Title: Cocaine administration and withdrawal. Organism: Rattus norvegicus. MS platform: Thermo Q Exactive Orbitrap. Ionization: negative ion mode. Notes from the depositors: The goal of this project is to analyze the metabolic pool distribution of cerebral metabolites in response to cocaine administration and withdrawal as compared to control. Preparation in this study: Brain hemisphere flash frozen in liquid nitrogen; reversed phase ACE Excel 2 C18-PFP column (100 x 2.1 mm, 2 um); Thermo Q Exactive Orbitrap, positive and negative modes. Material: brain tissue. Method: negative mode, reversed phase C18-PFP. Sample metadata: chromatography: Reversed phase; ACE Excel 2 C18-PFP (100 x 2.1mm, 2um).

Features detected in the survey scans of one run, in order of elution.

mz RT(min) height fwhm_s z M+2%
233.0 0.55 6.5e4 2 1 6
117.0 0.58 2.7e5 3 - -
147.0 0.58 2.1e5 3 1 -
259.1 0.58 1.8e5 3 1 -
356.9 0.58 1.7e5 2 1 -
133.0 0.58 1.2e5 3 1 -
440.7 0.58 9.3e4 2 1 -
454.7 0.58 8.0e4 2 - -
464.6 0.58 7.6e4 2 - -
194.9 0.59 7.7e5 2 - -
96.9 0.59 7.6e5 2 1 5
171.0 0.59 6.9e5 2 1 2
145.0 0.59 6.8e5 2 - -
269.0 0.59 5.2e5 2 1 -
366.8 0.59 3.8e5 2 1 4
292.9 0.59 3.5e5 2 - -
300.1 0.59 2.1e5 2 1 -
101.0 0.59 1.9e5 2 - -
397.9 0.59 1.7e5 2 1 -
343.0 0.59 1.5e5 2 1 -
174.1 0.59 1.2e5 2 - -
390.7 0.59 1.2e5 2 - -
431.0 0.59 9.2e4 3 1 -
472.0 0.59 8.3e4 2 1 -
243.0 0.59 7.0e4 2 - -
495.6 0.59 6.8e4 2 - -
188.1 0.60 5.7e4 2 - -
335.9 0.60 5.5e4 2 - -
238.0 0.60 1.8e5 2 - -
518.9 0.60 9.6e4 2 - -
659.9 0.60 5.6e4 2 - -
800.8 0.60 5.5e4 1 1 -
333.1 0.61 1.8e6 2 1 3
146.0 0.61 1.1e6 2 - -
140.0 0.61 5.1e5 2 1 -
258.1 0.61 1.7e5 2 - -
464.0 0.61 1.7e5 2 1 -
281.0 0.61 1.3e5 2 1 -
561.8 0.61 1.3e5 2 1 6
157.0 0.61 9.4e4 2 - -
